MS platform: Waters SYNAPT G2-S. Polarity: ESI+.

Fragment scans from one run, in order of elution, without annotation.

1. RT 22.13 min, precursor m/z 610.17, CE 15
147.06 12
149.04 6
207.03 8
221.08 36
222.08 7
250.96 5
266.99 40
268.00 6
268.99 11
268.99 5
281.04 13
281.05 30
282.05 11
283.04 7
326.96 9
355.06 100
356.07 31
357.06 16
400.98 18
401.98 5
415.03 9
610.17 11

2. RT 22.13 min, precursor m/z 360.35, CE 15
87.04 3
91.05 14
163.07 3
179.39 2
226.72 3
240.26 2
246.81 3
268.08 2
268.29 39
269.29 18
269.86 2
328.95 4
336.78 2
340.11 3
360.35 100

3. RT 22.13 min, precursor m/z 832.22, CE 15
73.05 16
147.06 20
221.08 59
222.08 7
266.99 31
267.99 8
281.05 64
282.04 23
326.96 10
328.96 6
341.01 14
342.01 8
355.06 100
356.06 44
357.06 9
400.97 13
401.98 7
429.08 16
489.04 5
503.10 8
504.10 9
832.22 38

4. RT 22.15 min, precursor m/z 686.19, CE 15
73.05 24
145.56 22
147.06 22
207.03 59
221.08 43
232.30 22
267.00 28
268.99 35
281.05 43
282.05 22
330.73 22
341.01 100
342.01 38
343.01 75
343.02 25
355.06 40
357.06 29
430.08 27
431.07 33
432.08 26
603.66 29
686.18 43

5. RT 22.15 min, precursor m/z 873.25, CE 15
181.22 46
339.04 100
363.86 56
367.03 46
382.34 43
417.55 47
418.55 62
419.54 58
422.54 76
446.04 43
452.83 81
483.29 49
507.50 62
568.19 55
670.26 44
704.17 54
720.45 47
732.80 46
794.33 72
828.84 55
855.92 44
869.31 45

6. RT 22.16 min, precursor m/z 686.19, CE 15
73.05 25
147.06 33
207.03 26
209.02 25
221.08 27
223.08 17
266.99 28
281.04 23
282.04 29
341.01 78
341.02 32
342.01 100
343.00 29
343.01 63
344.01 21
355.06 40
356.06 27
357.06 35
429.08 38
430.08 50
431.07 87
686.18 38

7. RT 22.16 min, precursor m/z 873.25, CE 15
112.94 59
253.25 48
257.16 68
365.55 76
375.45 41
391.04 81
394.04 100
405.71 75
416.54 67
425.92 51
440.09 73
444.05 48
445.04 84
445.55 94
445.81 79
447.04 48
472.55 64
496.04 43
555.04 49
564.94 49
577.51 63
873.53 47

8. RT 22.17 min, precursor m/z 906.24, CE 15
76.17 11
79.30 11
135.94 12
147.06 11
207.03 48
221.08 28
266.99 31
281.05 40
282.05 12
295.10 14
341.01 100
342.01 25
355.06 14
355.07 43
356.06 25
357.06 23
429.08 42
430.07 10
430.08 26
455.41 13
906.22 31
906.25 12

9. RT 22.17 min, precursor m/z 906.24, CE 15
73.05 8
147.06 13
207.03 34
221.08 44
222.08 12
225.04 7
281.04 18
281.05 24
324.98 10
340.60 7
341.01 55
342.00 10
355.06 100
356.06 20
357.06 14
429.08 61
430.08 20
431.07 11
654.08 11
787.87 8
906.23 37
906.26 13

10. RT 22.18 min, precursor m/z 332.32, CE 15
67.04 4
74.85 3
91.05 19
92.06 3
138.95 3
174.22 3
240.26 56
241.26 7
241.27 3
332.32 100

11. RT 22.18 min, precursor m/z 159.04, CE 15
55.19 40
59.78 37
82.96 33
100.79 44
145.50 100
151.75 26
159.04 25
159.17 26

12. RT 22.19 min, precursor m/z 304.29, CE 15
65.04 4
91.05 78
131.24 8
138.33 7
141.63 6
142.87 8
163.19 5
164.52 11
174.97 7
186.66 5
191.12 8
212.24 47
213.24 5
222.81 15
231.75 4
237.02 4
250.98 9
252.96 5
275.22 6
304.29 100

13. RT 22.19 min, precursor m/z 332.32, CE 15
91.05 26
240.26 67
241.27 13
332.32 100

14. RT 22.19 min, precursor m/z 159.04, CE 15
101.00 93
113.00 100
141.03 81

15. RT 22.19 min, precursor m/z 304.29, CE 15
51.83 8
61.01 6
91.05 88
92.06 34
156.08 6
156.96 9
163.05 6
175.09 8
182.07 13
189.99 8
202.85 15
210.45 7
212.23 77
213.24 19
227.00 29
243.70 6
250.97 12
252.94 9
254.88 14
291.02 8
304.26 10
304.29 100

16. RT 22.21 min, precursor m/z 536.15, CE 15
51.71 9
85.88 7
126.62 13
126.80 8
130.52 7
138.88 9
147.06 27
204.93 7
206.54 7
207.03 10
208.02 8
221.49 7
229.43 7
250.38 8
275.44 7
281.05 100
282.05 25
283.04 12
299.29 7
326.96 12
402.90 8
500.62 9

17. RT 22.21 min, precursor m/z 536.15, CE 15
73.05 15
136.10 10
147.06 21
147.07 16
149.06 12
248.98 14
265.02 10
281.04 53
281.05 100
282.04 48
283.04 37
306.39 21
313.73 10
326.96 19
341.01 28
383.78 12
415.02 38
415.03 30
416.02 14
416.04 13
531.94 13
536.15 10

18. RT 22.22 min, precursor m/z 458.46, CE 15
66.30 23
74.12 11
81.84 11
104.66 13
130.45 15
133.06 12
188.69 11
188.85 21
190.22 13
197.88 15
236.68 13
270.69 12
275.52 11
276.69 12
286.11 11
319.54 14
366.40 65
367.40 57
381.18 11
381.60 12
434.69 13
458.46 100

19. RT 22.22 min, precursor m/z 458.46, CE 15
91.56 4
101.02 4
120.93 4
198.22 5
212.24 23
219.16 5
258.23 6
260.24 7
320.25 5
348.82 10
354.69 5
366.40 21
367.32 7
367.40 18
367.41 8
374.38 5
387.00 5
439.64 6
441.36 5
451.28 4
458.44 4
458.46 100

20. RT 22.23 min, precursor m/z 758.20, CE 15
73.05 13
147.06 26
207.03 19
221.08 28
266.99 11
281.05 100
282.04 17
283.04 8
300.61 8
326.96 15
341.01 43
342.00 8
342.01 7
343.01 10
355.06 21
415.03 14
416.03 9
429.08 11
503.10 11
504.09 14
524.01 9
758.20 12

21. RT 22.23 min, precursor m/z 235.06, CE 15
52.80 73
113.30 70
141.58 47
211.74 97
221.00 100

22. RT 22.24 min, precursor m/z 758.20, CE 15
73.05 5
147.06 22
207.03 14
221.08 31
266.99 7
281.04 100
282.05 19
283.04 22
326.96 9
341.01 55
342.01 13
343.01 9
355.06 15
356.06 10
415.03 18
429.08 15
430.08 11
503.09 19
504.10 5
505.10 6
758.20 20
758.21 8

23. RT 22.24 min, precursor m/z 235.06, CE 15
58.87 85
136.08 89
177.10 87
193.01 67
207.07 100
235.06 50

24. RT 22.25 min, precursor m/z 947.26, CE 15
68.54 100
88.45 98
90.42 71
93.79 88
116.49 68
124.26 86
314.47 70
323.48 73
357.85 84
478.94 77
489.33 74
547.93 80
561.76 73
569.18 83
711.23 74
732.34 71
742.87 70
771.02 72
783.92 82
813.38 94
876.04 68
912.78 95

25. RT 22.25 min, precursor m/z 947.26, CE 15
136.77 57
355.09 56
357.59 69
414.66 60
459.97 78
500.73 100
544.06 65
589.54 74
662.69 68
700.47 58
736.63 78
767.92 65
771.62 74
783.68 60
826.15 82
864.91 78
872.77 81
924.42 72
927.97 65
933.25 62
939.00 83
947.26 100

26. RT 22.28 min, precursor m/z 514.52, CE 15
57.42 11
63.40 10
77.90 10
79.54 10
98.39 14
127.65 11
149.97 18
166.38 10
193.01 11
221.53 10
234.97 11
237.75 14
240.27 31
352.86 12
396.50 11
407.43 11
418.80 19
422.46 39
423.47 24
465.59 12
485.08 11
514.52 100

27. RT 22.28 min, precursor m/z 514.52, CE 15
67.35 6
88.99 6
183.51 7
240.26 26
240.27 7
243.57 5
298.28 4
303.29 5
317.71 5
342.07 5
422.46 57
422.91 9
423.46 22
424.47 7
470.38 5
475.77 5
478.00 5
483.68 5
491.98 7
492.62 5
497.92 7
514.52 100

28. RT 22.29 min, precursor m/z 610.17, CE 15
64.74 12
73.05 10
147.06 16
147.07 9
221.08 41
222.08 14
266.99 49
267.99 9
268.00 10
268.99 10
281.05 52
282.04 8
282.05 13
326.96 10
355.06 100
356.06 32
357.06 14
358.06 9
400.97 8
400.98 9
401.97 8
610.17 14

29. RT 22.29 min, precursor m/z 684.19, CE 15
73.05 13
147.06 14
207.03 35
208.03 8
221.08 31
222.08 10
266.99 23
281.05 22
324.98 14
341.01 100
342.01 9
342.02 17
343.01 14
343.02 10
355.06 10
355.07 24
400.97 9
401.98 8
429.08 52
430.08 21
431.08 10
684.18 20

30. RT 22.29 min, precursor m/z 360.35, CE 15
73.68 2
81.64 2
91.05 22
91.06 5
112.96 3
124.08 2
256.74 2
268.29 26
268.30 35
268.66 5
268.77 3
269.29 3
284.20 2
304.27 4
310.62 3
331.49 4
355.51 2
360.21 2
360.22 2
360.36 100

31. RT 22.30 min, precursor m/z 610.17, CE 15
73.05 19
147.06 33
207.03 7
221.08 49
222.08 9
265.01 11
266.99 87
267.99 18
281.05 58
282.05 28
283.04 9
285.00 9
326.96 19
355.06 100
356.06 39
356.07 11
357.06 26
400.98 19
401.98 8
402.98 7
415.03 10
610.17 24

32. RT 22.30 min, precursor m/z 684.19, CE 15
73.05 9
147.06 30
207.03 52
221.08 49
223.08 7
225.04 7
266.99 21
281.04 28
324.98 16
341.01 100
342.01 37
342.02 16
343.01 17
344.01 7
355.06 38
356.06 27
357.06 9
400.97 13
429.08 72
430.08 23
431.08 10
684.19 22

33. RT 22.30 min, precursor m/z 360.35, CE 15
83.06 3
91.05 12
114.74 1
124.10 2
166.70 3
186.72 1
194.37 1
219.81 3
244.16 3
265.95 2
268.29 34
269.30 11
270.30 5
279.13 2
288.65 2
312.47 2
330.76 4
354.32 2
360.19 3
360.35 100

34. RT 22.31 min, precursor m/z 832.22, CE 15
58.38 7
73.05 8
88.72 7
181.78 7
207.03 11
221.08 42
222.08 8
266.99 25
281.05 70
282.05 9
326.96 9
341.01 22
342.01 10
355.06 100
356.06 44
357.06 13
402.98 7
415.03 13
429.08 18
648.53 7
745.88 7
832.22 34

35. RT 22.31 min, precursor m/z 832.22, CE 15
73.05 12
147.06 15
148.06 5
207.03 8
207.03 8
221.08 22
221.08 9
266.99 11
281.05 54
282.04 12
283.04 7
341.01 23
355.06 100
356.06 24
357.06 15
400.98 6
415.03 8
416.03 6
489.04 7
503.10 7
832.20 8
832.22 25

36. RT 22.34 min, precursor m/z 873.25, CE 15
93.18 60
101.54 58
102.19 56
117.60 49
153.09 45
158.66 51
169.26 47
211.70 56
327.81 44
338.04 57
380.07 46
396.85 44
418.54 44
439.20 63
479.26 100
500.53 49
566.88 50
773.35 84
774.52 55
808.44 78
827.53 55
873.24 45

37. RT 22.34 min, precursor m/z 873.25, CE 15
258.55 58
267.77 71
341.03 100
362.88 56
363.66 62
390.05 55
392.05 73
406.13 59
415.75 88
418.04 55
419.54 61
420.53 60
425.01 59
447.04 56
448.04 60
473.85 61
474.04 66
483.84 76
577.51 82
614.47 55
689.85 82
696.60 74

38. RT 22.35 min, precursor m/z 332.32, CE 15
91.05 25
119.87 3
138.95 6
237.38 4
240.26 73
241.27 15
332.32 100

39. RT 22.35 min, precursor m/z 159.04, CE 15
86.73 49
87.44 31
103.02 64
111.18 25
116.14 100
117.00 46
122.66 33
130.29 31
131.70 23
142.74 28
148.21 48
154.04 25

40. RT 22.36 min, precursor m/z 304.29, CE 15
91.05 31
92.06 6
129.10 6
148.62 10
180.53 7
202.38 8
212.23 12
212.23 46
213.24 6
231.09 6
239.75 15
263.08 6
294.85 16
304.29 100
304.31 26

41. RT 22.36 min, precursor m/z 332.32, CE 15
91.05 21
240.26 48
241.27 8
261.05 3
332.32 100

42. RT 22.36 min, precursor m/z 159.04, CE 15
56.73 58
72.13 58
98.94 54
131.07 100

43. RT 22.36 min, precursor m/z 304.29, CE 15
91.05 40
109.27 3
199.92 12
203.00 22
212.23 15
212.24 11
213.23 7
213.30 4
213.76 5
250.07 5
252.75 6
304.29 100

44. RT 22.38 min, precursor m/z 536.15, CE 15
88.08 12
106.67 15
147.06 22
147.26 10
179.78 10
197.78 12
223.06 12
235.23 11
259.84 12
262.12 13
265.01 20
281.05 100
282.05 34
283.04 10
317.60 14
326.96 11
327.96 11
415.03 20
443.53 11
459.46 11
476.64 16
503.10 15

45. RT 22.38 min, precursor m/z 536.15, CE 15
73.05 5
147.06 44
148.06 5
149.04 4
191.00 5
207.03 12
208.02 7
221.08 19
223.08 9
248.99 20
265.01 9
281.05 100
282.05 23
283.04 12
283.05 5
326.96 11
327.96 7
328.95 6
415.03 11
470.05 5
511.09 5
519.13 8

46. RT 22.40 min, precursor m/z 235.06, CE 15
55.43 68
74.44 56
75.13 59
82.33 92
82.43 88
83.37 58
90.39 71
100.41 58
132.13 69
133.06 74
141.40 65
142.94 64
150.34 100
150.38 73
166.75 81
168.32 68
174.95 69
196.14 54
205.49 54
210.90 87
227.27 60
233.33 55

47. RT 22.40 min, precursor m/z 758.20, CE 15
147.06 25
207.03 6
221.07 12
221.08 9
222.08 6
266.99 7
281.05 100
282.04 18
283.04 10
283.05 6
326.96 15
328.95 6
341.01 39
342.01 15
343.01 9
356.06 6
415.03 13
429.08 9
503.10 11
504.10 18
504.10 8
758.21 29

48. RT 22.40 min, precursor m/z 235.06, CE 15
52.19 65
67.92 88
75.02 100
79.12 32
104.94 31
128.32 35
136.14 92
138.95 41
147.04 37
185.45 39
223.13 39
226.61 27

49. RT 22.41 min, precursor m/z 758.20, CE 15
73.04 10
147.06 25
207.03 13
221.08 19
222.08 10
266.99 7
281.04 100
282.04 8
282.05 23
324.98 6
326.96 12
341.01 23
341.01 21
355.06 16
356.06 8
415.03 18
429.08 13
430.08 9
503.09 10
504.10 8
505.09 6
758.20 28

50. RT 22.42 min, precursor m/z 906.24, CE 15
221.08 30
222.08 18
266.99 23
281.05 53
282.04 21
295.73 14
341.01 100
342.01 17
342.01 23
343.01 18
355.06 94
356.07 29
357.06 22
429.08 86
430.08 49
431.08 21
485.99 20
692.49 15
741.56 15
843.38 15
860.33 14
906.24 57

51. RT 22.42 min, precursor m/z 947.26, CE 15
179.43 38
251.03 39
276.87 43
310.85 46
340.21 55
351.87 43
355.57 38
373.05 36
389.77 49
460.15 50
521.71 37
596.79 40
626.04 42
627.54 42
659.75 57
697.66 50
703.83 100
725.77 49
809.84 41
873.85 39
893.61 37
902.71 42

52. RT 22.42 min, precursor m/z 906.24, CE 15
73.05 14
147.07 23
207.03 29
221.08 93
222.08 17
223.08 11
265.02 11
267.99 13
281.05 50
341.01 58
342.01 20
343.01 18
355.06 100
356.06 37
400.98 16
429.08 72
430.08 16
431.08 14
504.10 12
890.78 11
906.22 15
906.24 33

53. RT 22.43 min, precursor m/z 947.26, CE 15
98.41 33
177.05 39
192.78 33
283.25 39
350.65 36
373.45 43
381.64 55
409.53 51
414.98 41
531.31 39
544.57 59
573.02 41
591.92 38
625.17 36
665.19 62
665.44 72
674.77 52
703.33 100
890.63 38
891.52 48
920.06 35
935.16 35

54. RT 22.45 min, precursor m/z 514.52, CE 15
50.90 18
66.14 26
97.90 16
108.43 15
112.71 15
113.80 14
125.39 16
142.07 21
183.97 16
240.26 18
240.27 16
351.27 24
372.69 52
372.82 20
396.94 18
397.21 24
422.46 100
452.10 17
462.91 14
466.01 15
514.52 60
514.53 65

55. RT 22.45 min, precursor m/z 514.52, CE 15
58.74 7
88.26 7
91.05 6
125.10 9
137.23 6
226.69 7
240.26 39
241.26 11
244.10 6
250.02 7
262.90 6
336.23 7
347.59 10
347.85 7
356.95 9
400.33 8
420.79 8
422.46 80
423.46 42
429.63 8
514.52 100
514.60 6

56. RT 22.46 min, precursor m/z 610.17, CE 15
58.33 8
73.05 37
101.99 10
147.06 19
148.06 8
221.08 70
222.08 9
266.99 98
267.99 8
268.00 16
281.04 100
282.04 11
282.05 13
355.06 100
355.07 62
356.06 48
357.06 17
358.06 9
400.97 28
401.97 11
415.03 8
610.17 27

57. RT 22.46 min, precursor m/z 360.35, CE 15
91.05 11
91.65 5
92.06 4
135.09 2
164.45 4
181.32 3
181.99 2
202.09 7
268.29 31
268.33 2
269.30 10
282.15 3
283.74 4
295.34 2
296.95 4
318.36 2
353.02 7
360.35 100
360.37 24
360.41 5
360.51 4

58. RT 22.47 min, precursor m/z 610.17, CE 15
73.05 10
147.06 20
221.08 38
222.08 5
222.08 15
223.07 6
250.96 6
266.99 46
267.99 8
281.04 39
282.05 8
326.96 16
355.06 100
356.06 38
357.06 20
400.97 14
400.98 11
401.98 6
402.98 8
415.03 6
610.17 7
610.18 5

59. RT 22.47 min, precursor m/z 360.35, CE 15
91.05 29
91.11 3
91.24 2
91.36 1
213.13 4
240.26 2
268.23 2
268.29 32
268.86 2
269.30 2
300.85 2
312.95 1
313.47 2
320.16 1
343.42 2
360.22 1
360.35 100
360.47 1

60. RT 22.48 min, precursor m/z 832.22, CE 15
73.05 7
74.18 9
112.24 8
147.06 10
207.03 14
221.08 35
222.08 11
267.00 16
281.05 77
295.10 9
326.58 7
341.01 39
355.06 100
356.07 26
357.06 15
415.03 13
430.08 8
458.29 8
533.44 11
636.44 8
680.15 10
832.22 14

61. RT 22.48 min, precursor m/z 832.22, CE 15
73.05 10
147.06 31
207.03 12
221.08 41
266.99 26
281.05 55
282.05 21
285.01 6
341.01 15
355.06 100
356.06 21
356.07 7
357.06 24
415.03 9
429.08 6
430.08 8
504.10 9
576.29 7
625.05 6
632.07 6
832.22 21
832.23 10

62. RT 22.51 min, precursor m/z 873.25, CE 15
50.32 83
70.63 67
143.00 85
186.19 80
242.40 77
249.55 84
388.13 65
447.05 100
472.54 83
484.64 67
534.83 65
537.71 76
538.97 80
550.36 89
553.05 92
618.32 63
627.36 75
638.52 65
658.09 66
729.72 67
736.05 90
869.76 71

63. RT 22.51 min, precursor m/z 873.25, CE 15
228.01 58
282.66 38
312.54 100
338.05 49
340.04 39
417.55 40
418.54 39
420.02 86
420.54 61
444.05 43
447.17 47
551.97 36
622.44 44
630.81 45
648.49 41
664.08 51
672.88 52
679.61 37
718.34 67
828.20 37
851.40 60
863.70 35
